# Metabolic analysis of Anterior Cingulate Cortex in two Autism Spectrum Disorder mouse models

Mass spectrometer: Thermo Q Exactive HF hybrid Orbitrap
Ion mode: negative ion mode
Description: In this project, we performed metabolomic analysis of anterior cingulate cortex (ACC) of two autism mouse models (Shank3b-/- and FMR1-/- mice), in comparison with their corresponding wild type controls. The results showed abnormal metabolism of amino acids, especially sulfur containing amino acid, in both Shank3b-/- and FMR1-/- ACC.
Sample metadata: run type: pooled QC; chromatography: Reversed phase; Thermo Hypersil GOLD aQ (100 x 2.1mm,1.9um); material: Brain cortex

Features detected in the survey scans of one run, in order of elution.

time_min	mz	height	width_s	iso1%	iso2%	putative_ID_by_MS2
15.12	603.4497	1.9e6	5	43	-
15.13	335.2572	1.7e6	8	-	-
15.14	387.2733	5.7e6	5	23	-
15.14	569.4794	3.5e6	5	39	-
15.14	386.2771	3.1e6	5	-	-
15.15	635.5039	1.5e6	4	40	-
15.16	331.2648	2.7e8	4	24	3	C22H35O2-
15.16	437.2898	1.7e6	4	26	-
15.17	480.3104	6.3e7	5	26	5
15.17	748.5308	2.4e6	11	-	-	C43H76NO7P [M-H]-
15.19	365.2375	3.6e6	6	18	-	C18H37O5S-
15.21	599.3216	2.2e7	6	29	7	LPI 18:0, C27H53O12P [M-H]-
15.22	160.9360	3.6e6	14	-	-
15.22	243.2154	2.1e6	14	-	-
15.22	640.3487	1.7e6	7	31	-
15.24	343.1410	2.3e6	10	24	6
15.25	269.2493	2.9e7	9	16	1
15.27	524.3003	4.7e7	8	27	5
15.27	641.2405	1.8e6	7	42	9
15.29	307.2649	3.8e7	6	22	2
15.30	582.3788	2.7e7	5	31	6	LPC 18:0, C26H54NO7P [M+CH3COO]-
15.30	437.2685	3.0e6	7	24	4
15.30	409.2640	2.4e6	7	21	-
15.30	598.3742	1.6e6	5	29	-
15.32	508.3420	1.6e6	6	28	-	C25H51NO7P-
15.36	357.2807	2.3e6	8	26	-
15.38	295.2649	7.2e6	7	21	2
15.38	130.9446	1.9e6	89	-	-
15.40	464.3159	4.2e6	5	25	-	C23H47NO6P-
15.41	342.2480	1.4e6	8	20	-
15.43	607.4265	1.1e7	71	45	16	C32H63O8S-
15.43	624.5590	3.0e6	8	41	10	C38H74NO5-
15.46	333.2808	3.7e6	7	26	-
15.47	417.3233	8.4e6	4	27	4
15.49	790.5416	1.4e7	9	51	14	C45H78NO8P [M-H]-
15.49	283.3552	4.3e6	8	21	-
15.49	453.2542	2.6e6	16	38	-
15.49	641.5743	1.6e6	5	41	-
15.51	308.2965	3.4e6	5	17	-
15.52	619.4809	1.9e6	6	45	13
15.52	337.2735	1.6e6	7	24	-
15.53	283.2643	1.0e9	6	20	2
15.53	567.5369	4.4e6	5	36	10
15.53	389.2893	4.1e6	6	21	-
15.53	831.6780	3.5e6	7	67	28
15.53	345.2823	3.1e6	6	17	14
15.53	365.2679	2.7e6	7	18	-
15.53	589.5192	2.0e6	6	42	13	C36H70NaO4-
15.53	388.2933	1.7e6	7	-	-
15.59	716.5259	2.0e6	11	50	13	PE 34:1, C39H76NO8P [M-H]-
15.64	359.2963	4.0e6	6	27	4
15.65	309.2804	7.7e7	7	22	2
15.67	916.9754	1.5e6	22	-	-
15.72	916.4738	1.5e6	22	-	-
15.83	766.5414	9.5e6	10	48	12
15.83	789.6153	4.4e6	11	48	12	C43H86N2O8P-
15.91	792.5776	2.0e7	14	45	12
15.91	834.5317	9.1e6	28	53	16	PS 40:6, C46H78NO10P [M-H]-
15.92	808.5736	2.1e6	14	48	14
15.94	885.5527	4.3e6	22	53	16	PI 38:4, C47H83O13P [M-H]-
15.99	892.6101	2.7e6	10	54	17	PC 40:6, C48H84NO8P [M+CH3COO]-
15.99	742.5417	1.7e6	10	48	-
16.00	685.4042	3.2e6	70	53	26
16.07	625.3829	2.5e6	72	48	-
16.07	336.3280	2.1e6	6	25	-
16.13	818.5925	4.4e7	14	49	15
16.13	834.5885	5.0e6	16	50	15
16.13	804.5783	1.7e6	13	52	13
16.15	311.2963	4.3e6	8	24	2
16.15	547.4051	2.7e6	45	44	23
16.15	639.3986	2.0e6	43	48	23
16.15	673.4831	1.9e6	16	39	10	PA 34:1, C37H71O8P [M-H]-
16.15	123.0124	1.8e6	78	-	-	C3H7O3S-
16.18	762.5099	1.0e7	7	49	13	PE 38:6, C43H74NO8P [M-H]-
16.18	336.2113	1.7e6	44	8	7
16.24	846.6254	4.0e6	21	51	14	PC 36:1, C44H86NO8P [M+CH3COO]-
16.24	832.3264	1.4e6	7	33	8
16.27	337.3119	7.3e6	8	23	3
16.29	774.5466	5.8e6	9	51	15
16.34	868.6102	4.9e6	11	54	16	PC 38:4, C46H84NO8P [M+CH3COO]-
16.38	622.5431	5.0e6	8	42	9	C38H72NO5-
16.38	562.5217	3.8e6	8	41	9	C36H68NO3-
16.38	738.5103	3.7e6	7	41	11	PE 36:4, C41H74NO8P [M-H]-
16.40	788.5253	3.2e6	7	47	15	PE 40:7, C45H76NO8P [M-H]-
16.43	700.5311	1.7e6	9	44	10	C39H76NO7P [M-H]-
16.45	857.5213	2.5e6	14	48	15
16.51	864.5780	1.3e7	10	53	16	PC 38:6, C46H80NO8P [M+CH3COO]-
16.51	844.6100	3.7e6	15	50	-	PC 36:2, C44H84NO8P [M+CH3COO]-
16.51	880.5737	1.7e6	9	51	15
16.61	917.4819	3.5e6	28	96	-
16.61	750.5471	2.4e6	10	48	14	C43H78NO7P [M-H]-
16.62	764.5245	2.4e6	9	50	15	PE 38:5, C43H76NO8P [M-H]-
16.69	790.5637	3.9e6	11	49	-
16.72	746.5160	5.8e6	9	48	13
16.72	890.5951	1.7e6	10	52	18	PC 40:7, C48H82NO8P [M+CH3COO]-
16.76	840.5787	7.5e6	10	51	15
